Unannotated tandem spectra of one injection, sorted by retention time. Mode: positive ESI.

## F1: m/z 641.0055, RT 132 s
227.987 [32]
250.963 [40]
344.994 [38]
407.132 [48]
455.990 [43]
494.756 [32]
518.000 [51]
519.989 [33]
539.999 [67]
582.024 [100]
599.949 [33]
601.910 [52]
602.024 [999]
603.027 [173]
618.973 [32]
622.033 [32]
637.973 [39]
640.997 [90]

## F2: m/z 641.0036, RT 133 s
186.969 [31]
378.166 [31]
432.998 [35]
540.000 [38]
558.025 [79]
570.778 [31]
601.877 [41]
601.968 [94]
602.025 [999]
603.019 [198]
604.040 [34]
607.237 [31]
641.000 [92]

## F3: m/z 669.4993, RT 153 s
129.102 [63]
330.992 [55]
348.997 [51]
455.889 [61]
455.931 [51]
477.985 [74]
495.049 [62]
517.997 [122]
540.002 [172]
580.749 [66]
602.040 [225]
603.041 [54]
622.029 [999]
623.027 [240]
641.023 [62]

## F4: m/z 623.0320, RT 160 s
287.947 [48]
289.943 [70]
290.927 [49]
331.953 [104]
351.958 [76]
353.956 [51]
393.970 [219]
413.977 [143]
415.971 [144]
455.986 [183]
457.984 [62]
475.994 [225]
477.989 [386]
478.986 [48]
540.006 [999]
541.008 [117]
558.016 [335]
623.032 [842]

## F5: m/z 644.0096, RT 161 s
208.977 [71]
312.936 [72]
340.138 [72]
352.940 [97]
455.984 [224]
497.995 [94]
518.000 [138]
519.998 [126]
538.014 [81]
540.002 [161]
542.008 [80]
562.005 [205]
582.017 [125]
602.023 [999]
603.029 [292]
637.973 [106]
639.961 [164]
644.008 [509]

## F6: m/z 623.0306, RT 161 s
289.943 [61]
290.926 [44]
291.938 [47]
331.952 [99]
351.959 [101]
393.970 [235]
395.965 [46]
413.975 [160]
415.969 [146]
455.986 [195]
457.983 [77]
475.994 [218]
477.988 [375]
478.986 [58]
540.005 [999]
541.009 [117]
558.015 [339]
623.031 [966]

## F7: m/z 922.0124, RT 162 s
161.015 [34]
178.893 [32]
286.084 [30]
292.996 [31]
453.944 [41]
477.412 [34]
518.735 [36]
568.044 [32]
622.054 [69]
922.026 [999]

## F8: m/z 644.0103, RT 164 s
122.005 [54]
219.078 [53]
247.935 [55]
248.984 [76]
349.146 [59]
393.975 [118]
414.965 [83]
455.991 [55]
476.921 [56]
518.002 [115]
540.013 [85]
542.012 [70]
561.976 [65]
601.953 [56]
602.024 [999]
622.026 [69]
637.973 [75]
644.003 [324]

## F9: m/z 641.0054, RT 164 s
120.994 [35]
455.978 [59]
540.008 [39]
540.989 [30]
542.002 [36]
601.910 [36]
602.022 [999]
603.029 [161]
637.961 [59]
640.998 [92]

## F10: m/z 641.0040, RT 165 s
297.010 [56]
351.932 [43]
400.821 [35]
461.160 [37]
476.007 [37]
522.001 [63]
537.970 [35]
540.014 [68]
553.960 [35]
557.927 [43]
582.008 [96]
583.012 [35]
601.891 [35]
602.019 [999]
603.028 [221]
604.027 [63]
637.969 [85]
640.997 [74]

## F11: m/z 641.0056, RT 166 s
140.062 [39]
143.084 [43]
207.123 [40]
270.981 [38]
308.023 [38]
309.897 [60]
518.008 [57]
538.008 [82]
540.014 [40]
540.767 [49]
555.829 [38]
562.000 [46]
582.012 [94]
602.026 [999]
603.019 [117]
620.001 [39]
622.056 [49]
641.009 [113]

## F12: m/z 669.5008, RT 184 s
110.070 [68]
130.040 [50]
252.163 [53]
281.154 [51]
286.926 [54]
330.853 [50]
505.178 [61]
525.271 [64]
540.002 [100]
602.017 [138]
603.008 [59]
622.030 [999]
623.030 [192]
624.023 [50]
641.006 [106]

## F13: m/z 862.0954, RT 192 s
181.039 [155]
217.079 [51]
239.021 [74]
239.118 [48]
241.067 [999]
242.073 [86]
243.073 [52]
371.894 [54]
455.478 [58]
498.915 [49]
644.009 [249]
695.878 [53]
822.985 [58]

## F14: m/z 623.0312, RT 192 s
269.937 [45]
289.942 [60]
291.938 [49]
331.954 [113]
351.958 [108]
353.955 [50]
393.969 [248]
395.965 [44]
413.977 [124]
415.972 [150]
455.987 [209]
457.983 [59]
475.993 [247]
477.989 [397]
540.005 [999]
541.010 [125]
558.015 [338]
623.032 [901]

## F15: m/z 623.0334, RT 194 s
289.942 [70]
290.926 [63]
331.953 [102]
351.961 [91]
353.956 [51]
393.971 [287]
413.978 [137]
415.973 [157]
455.988 [195]
457.985 [70]
475.993 [237]
477.990 [444]
478.991 [54]
540.006 [999]
541.012 [120]
558.017 [338]
559.022 [48]
623.033 [927]

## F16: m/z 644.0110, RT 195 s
99.998 [95]
181.051 [64]
285.187 [72]
297.990 [64]
331.035 [67]
455.986 [135]
501.984 [69]
529.942 [71]
538.016 [74]
540.017 [85]
582.012 [85]
601.943 [66]
602.031 [999]
603.016 [86]
619.976 [99]
639.983 [89]
641.989 [65]
644.015 [452]

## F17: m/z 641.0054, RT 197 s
231.055 [42]
267.176 [42]
300.995 [43]
364.031 [45]
517.988 [68]
538.272 [43]
539.991 [88]
562.971 [45]
582.025 [150]
601.905 [42]
602.029 [999]
603.037 [120]
641.014 [184]

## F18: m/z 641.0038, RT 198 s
197.113 [44]
212.094 [46]
241.068 [47]
295.084 [44]
310.957 [42]
312.978 [38]
320.016 [37]
323.018 [37]
405.068 [41]
414.953 [44]
518.009 [62]
538.018 [62]
540.021 [38]
582.009 [87]
602.028 [999]
603.043 [136]
622.025 [62]
637.965 [44]

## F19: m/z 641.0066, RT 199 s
316.993 [49]
351.003 [48]
376.297 [47]
391.141 [66]
402.874 [51]
415.978 [56]
456.014 [55]
479.974 [58]
517.991 [63]
522.002 [69]
540.009 [151]
551.057 [49]
582.017 [134]
602.022 [999]
602.931 [61]
603.021 [183]
605.248 [59]
637.973 [67]

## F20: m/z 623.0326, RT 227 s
287.946 [49]
289.942 [59]
290.925 [51]
331.952 [116]
351.959 [98]
353.956 [56]
393.968 [248]
413.976 [158]
415.971 [168]
455.986 [223]
457.983 [82]
475.993 [249]
477.987 [383]
478.983 [47]
540.006 [999]
541.010 [100]
558.017 [342]
623.032 [867]

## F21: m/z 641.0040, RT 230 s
277.005 [47]
353.199 [48]
393.974 [74]
402.894 [64]
443.076 [58]
476.237 [45]
477.991 [48]
539.985 [81]
581.901 [44]
582.037 [77]
602.019 [999]
602.120 [48]
603.050 [129]
604.030 [64]
641.004 [123]

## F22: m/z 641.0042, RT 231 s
122.009 [65]
253.019 [60]
270.936 [65]
419.296 [65]
449.151 [64]
455.981 [77]
496.999 [79]
518.014 [152]
539.997 [72]
582.007 [89]
583.006 [65]
601.924 [72]
602.023 [999]
603.016 [169]
604.016 [65]
622.042 [108]
637.960 [63]
641.001 [135]

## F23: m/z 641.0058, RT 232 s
162.055 [44]
211.151 [43]
280.130 [49]
316.837 [44]
323.191 [62]
368.965 [47]
408.784 [50]
484.097 [43]
540.006 [125]
562.000 [72]
569.092 [46]
582.014 [50]
602.023 [999]
603.034 [128]
619.969 [52]
622.021 [48]
637.970 [49]
641.009 [81]

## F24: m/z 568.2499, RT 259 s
111.047 [87]
131.087 [79]
137.060 [618]
138.065 [74]
175.115 [80]
177.093 [70]
179.108 [68]
231.172 [377]
232.172 [68]
249.182 [337]
250.193 [171]
277.180 [999]
278.164 [117]
278.184 [192]
295.192 [192]
351.178 [75]
351.215 [398]
352.208 [104]

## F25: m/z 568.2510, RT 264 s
111.048 [76]
137.060 [405]
175.110 [54]
179.107 [70]
203.178 [101]
213.163 [42]
231.173 [108]
241.159 [50]
249.185 [235]
250.185 [46]
277.179 [999]
278.183 [185]
295.191 [94]
351.215 [305]
352.213 [65]
364.208 [96]
431.181 [50]
432.183 [55]

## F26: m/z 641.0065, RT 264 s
186.946 [58]
199.068 [58]
215.025 [56]
217.002 [57]
219.018 [55]
244.988 [74]
346.949 [65]
351.210 [68]
381.036 [62]
517.994 [86]
530.902 [64]
558.116 [53]
574.379 [52]
602.027 [999]
603.026 [206]
641.002 [83]

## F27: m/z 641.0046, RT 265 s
225.930 [68]
267.122 [79]
356.174 [75]
430.231 [91]
439.977 [83]
449.094 [68]
455.990 [102]
529.009 [73]
540.012 [79]
561.945 [81]
582.012 [100]
601.962 [160]
602.029 [999]
603.030 [97]
622.012 [103]
641.004 [177]

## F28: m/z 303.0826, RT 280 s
121.028 [111]
129.062 [85]
132.087 [72]
139.076 [104]
149.022 [999]
149.059 [59]
150.029 [164]
150.063 [89]
153.040 [60]
189.125 [57]
192.882 [72]
204.979 [56]
215.026 [55]
217.056 [55]
243.022 [77]
245.074 [67]
284.149 [104]
303.087 [185]

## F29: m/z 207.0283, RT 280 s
96.088 [30]
121.024 [170]
121.982 [30]
149.021 [999]
150.028 [127]

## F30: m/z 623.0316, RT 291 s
289.941 [82]
290.927 [48]
329.958 [53]
331.952 [129]
351.960 [100]
353.954 [49]
393.968 [278]
413.975 [149]
415.972 [154]
455.988 [218]
457.982 [66]
475.992 [248]
477.988 [417]
478.987 [63]
540.006 [999]
541.009 [132]
558.017 [398]
623.032 [907]

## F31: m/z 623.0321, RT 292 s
269.937 [48]
289.943 [65]
291.937 [58]
331.954 [111]
351.960 [106]
353.956 [53]
393.970 [247]
413.977 [155]
415.970 [148]
455.986 [201]
457.983 [77]
475.993 [234]
477.989 [396]
478.989 [54]
540.006 [999]
541.007 [135]
558.017 [354]
623.031 [872]

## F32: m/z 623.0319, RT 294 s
287.947 [46]
289.942 [81]
331.954 [102]
351.959 [69]
353.956 [48]
373.962 [46]
393.969 [226]
413.976 [132]
415.971 [115]
455.987 [184]
457.985 [53]
475.993 [180]
477.989 [382]
478.986 [45]
540.006 [999]
541.007 [111]
558.016 [305]
623.033 [954]

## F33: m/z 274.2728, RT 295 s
95.085 [27]
102.090 [33]
106.085 [35]
172.015 [18]
178.148 [20]
189.029 [24]
212.235 [35]
215.138 [34]
230.246 [30]
231.062 [22]
231.246 [18]
256.264 [157]
257.279 [19]
267.088 [15]
274.274 [999]

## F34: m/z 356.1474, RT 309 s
131.002 [295]
149.013 [469]
158.996 [227]
167.022 [339]
173.012 [150]
177.010 [177]
185.011 [171]
191.022 [706]
194.097 [346]
217.037 [243]
219.021 [265]
233.033 [252]
237.035 [176]
275.124 [414]
293.054 [999]
311.065 [823]
313.145 [552]
331.159 [155]

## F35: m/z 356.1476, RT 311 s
131.004 [181]
149.013 [563]
156.036 [189]
167.026 [218]
177.011 [336]
189.011 [238]
191.027 [308]
201.010 [207]
209.038 [189]
219.019 [322]
228.061 [191]
233.030 [269]
261.033 [192]
276.123 [184]
293.056 [738]
311.066 [999]
313.148 [257]
315.161 [266]

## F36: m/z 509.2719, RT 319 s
97.029 [53]
175.003 [62]
177.165 [58]
187.085 [57]
221.154 [48]
227.013 [55]
237.113 [63]
264.885 [46]
280.054 [45]
317.069 [46]
403.913 [52]
409.031 [53]
410.104 [46]
422.749 [45]
509.272 [999]

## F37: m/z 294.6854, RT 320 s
104.108 [264]
107.087 [62]
123.083 [239]
123.115 [57]
124.997 [96]
135.073 [63]
137.054 [97]
147.107 [58]
155.011 [66]
175.151 [75]
176.152 [68]
179.142 [446]
184.071 [999]
185.080 [72]
228.226 [58]
261.222 [127]
263.011 [68]
287.239 [62]

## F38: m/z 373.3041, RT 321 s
151.076 [53]
166.997 [54]
178.886 [44]
181.045 [45]
204.973 [55]
229.214 [51]
247.940 [69]
254.130 [57]
254.248 [999]
255.250 [219]
273.026 [47]
296.934 [79]
297.991 [65]
309.948 [56]
311.934 [52]
328.023 [50]
331.953 [86]
337.097 [59]

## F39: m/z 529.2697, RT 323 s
95.089 [107]
98.953 [43]
109.030 [45]
109.103 [235]
111.119 [47]
123.120 [68]
165.048 [59]
193.194 [126]
211.205 [739]
212.211 [104]
229.214 [172]
230.219 [68]
255.035 [59]
284.183 [45]
285.241 [999]
286.235 [98]
290.249 [57]
437.198 [44]

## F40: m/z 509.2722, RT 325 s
104.108 [999]
105.069 [47]
105.111 [37]
119.012 [34]
132.103 [261]
135.046 [34]
145.108 [35]
146.986 [32]
167.870 [31]
178.104 [137]
194.080 [33]
201.129 [32]
209.123 [33]
215.184 [59]
252.158 [32]
257.195 [38]
324.196 [32]
509.268 [306]

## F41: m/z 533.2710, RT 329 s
145.098 [31]
171.100 [38]
185.035 [41]
203.049 [39]
218.055 [35]
251.076 [30]
259.073 [50]
268.122 [35]
313.034 [31]
334.085 [30]
362.159 [45]
470.662 [30]
533.265 [999]

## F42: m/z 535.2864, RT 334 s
107.083 [10]
130.998 [9]
149.012 [10]
177.008 [22]
184.075 [29]
185.038 [24]
186.996 [9]
203.050 [35]
206.047 [9]
252.062 [10]
259.070 [26]
294.050 [9]
311.051 [11]
373.227 [15]
374.229 [9]
533.186 [10]
533.266 [142]
535.282 [999]

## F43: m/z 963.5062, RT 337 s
119.087 [16]
121.102 [27]
149.096 [16]
159.117 [15]
167.112 [26]
233.155 [18]
249.161 [19]
263.178 [17]
564.401 [20]
565.394 [15]
582.403 [19]
857.460 [25]
871.452 [31]
921.431 [15]
945.502 [33]
946.500 [25]
961.458 [36]
963.514 [999]

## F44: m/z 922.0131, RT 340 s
127.040 [35]
195.121 [36]
227.131 [34]
279.055 [51]
293.028 [38]
301.139 [39]
343.247 [45]
388.967 [35]
404.159 [41]
472.042 [49]
511.288 [36]
531.190 [36]
644.017 [45]
688.364 [36]
749.387 [136]
765.345 [37]
789.963 [34]
922.016 [999]

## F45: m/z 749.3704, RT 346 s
122.069 [40]
137.060 [32]
155.010 [34]
161.998 [31]
184.078 [29]
205.021 [42]
218.872 [38]
230.097 [31]
279.106 [36]
347.072 [43]
354.257 [37]
403.155 [32]
405.207 [33]
511.209 [41]
587.314 [176]
588.324 [78]
691.316 [38]
749.366 [999]

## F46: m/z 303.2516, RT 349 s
104.108 [320]
112.991 [108]
125.001 [148]
131.001 [111]
136.933 [75]
149.015 [59]
162.944 [64]
167.019 [59]
169.106 [56]
180.955 [88]
184.072 [999]
190.963 [72]
198.965 [96]
216.976 [347]
228.976 [173]
240.083 [57]
246.984 [62]
254.991 [61]

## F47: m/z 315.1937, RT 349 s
131.085 [44]
137.061 [35]
145.064 [83]
157.062 [59]
171.080 [64]
172.087 [32]
173.094 [50]
187.110 [999]
188.113 [149]
199.108 [103]
200.115 [59]
201.127 [37]
209.131 [33]
213.125 [144]
227.143 [77]
251.182 [40]
269.186 [41]
315.196 [110]

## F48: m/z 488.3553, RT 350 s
104.107 [999]
105.110 [45]
132.101 [263]
252.148 [50]
488.355 [907]

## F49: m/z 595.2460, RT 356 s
104.106 [109]
130.049 [85]
146.985 [94]
161.014 [160]
219.016 [213]
246.974 [134]
264.970 [298]
282.980 [747]
300.991 [571]
313.207 [122]
331.212 [289]
357.017 [99]
369.229 [153]
375.030 [76]
397.227 [85]
533.265 [264]
535.219 [86]
595.245 [999]

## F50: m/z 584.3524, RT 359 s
104.108 [118]
132.104 [36]
367.192 [201]
368.197 [102]
425.260 [37]
426.265 [31]
481.256 [105]
525.281 [999]
526.284 [410]
527.284 [76]
544.364 [102]
545.368 [49]
562.379 [63]

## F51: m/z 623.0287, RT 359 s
289.944 [72]
331.953 [133]
333.949 [52]
351.964 [61]
373.964 [50]
393.970 [221]
413.976 [161]
415.968 [122]
455.989 [200]
457.985 [69]
475.995 [275]
477.992 [369]
478.990 [52]
540.008 [999]
541.012 [145]
558.022 [352]
559.022 [52]
623.036 [918]

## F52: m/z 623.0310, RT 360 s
289.943 [102]
290.926 [67]
331.952 [111]
351.961 [138]
353.951 [57]
393.971 [279]
411.984 [52]
413.977 [153]
415.971 [150]
455.987 [261]
457.985 [81]
475.993 [241]
477.985 [385]
478.982 [71]
540.004 [999]
541.011 [90]
558.016 [342]
623.028 [749]

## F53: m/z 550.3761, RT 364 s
96.084 [54]
98.031 [47]
105.072 [60]
107.087 [114]
109.025 [50]
109.098 [72]
119.088 [107]
129.071 [55]
130.074 [42]
131.089 [98]
133.099 [81]
145.101 [96]
157.097 [52]
171.125 [51]
183.126 [50]
192.124 [44]
367.180 [46]
550.377 [999]

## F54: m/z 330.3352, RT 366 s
102.089 [254]
103.085 [242]
106.087 [415]
136.119 [231]
236.127 [284]
267.215 [234]
312.330 [999]

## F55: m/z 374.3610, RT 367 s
105.030 [45]
124.083 [46]
151.117 [49]
190.947 [72]
228.982 [48]
266.925 [45]
269.268 [56]
270.979 [67]
312.323 [999]
313.340 [69]
319.168 [55]
319.217 [52]
372.285 [75]
374.362 [573]

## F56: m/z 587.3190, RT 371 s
104.109 [207]
125.066 [89]
167.104 [128]
179.145 [180]
184.073 [999]
189.126 [95]
207.114 [95]
221.133 [93]
222.121 [76]
224.151 [76]
313.141 [100]
331.256 [237]
405.307 [158]
445.272 [129]
558.019 [151]
559.031 [98]
570.348 [105]
587.323 [505]

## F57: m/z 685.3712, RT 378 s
184.076 [125]
247.129 [93]
332.181 [100]
531.322 [99]
558.302 [122]
575.244 [85]
575.315 [181]
576.312 [82]
591.321 [91]
593.320 [104]
607.343 [225]
608.296 [84]
609.352 [180]
635.341 [152]
653.346 [142]
667.352 [140]
683.344 [100]
685.371 [999]

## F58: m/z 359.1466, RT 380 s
105.071 [8]
111.047 [8]
123.116 [6]
149.026 [83]
150.026 [8]
169.106 [7]
171.011 [9]
179.174 [7]
216.048 [6]
217.132 [6]
245.077 [24]
272.087 [7]
284.955 [6]
303.081 [197]
304.084 [10]
359.146 [999]

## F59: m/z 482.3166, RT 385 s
105.114 [49]
109.100 [59]
184.070 [235]
237.221 [39]
244.092 [41]
265.255 [54]
283.261 [999]
284.262 [221]
285.236 [47]
285.285 [59]
308.281 [105]
310.308 [46]
317.171 [41]
339.286 [499]
340.291 [94]
341.300 [398]
342.302 [76]
387.802 [38]

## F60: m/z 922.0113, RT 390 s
119.088 [51]
125.099 [70]
135.105 [49]
211.147 [70]
228.032 [66]
299.922 [73]
301.147 [66]
383.192 [103]
490.876 [59]
506.344 [54]
520.291 [52]
526.285 [72]
651.326 [52]
789.999 [73]
790.984 [54]
791.092 [51]
792.008 [50]
922.013 [999]

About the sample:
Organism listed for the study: Coral
Mass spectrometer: Q Exactive
Sample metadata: material: whole coral
Dataset: Coral Organelles
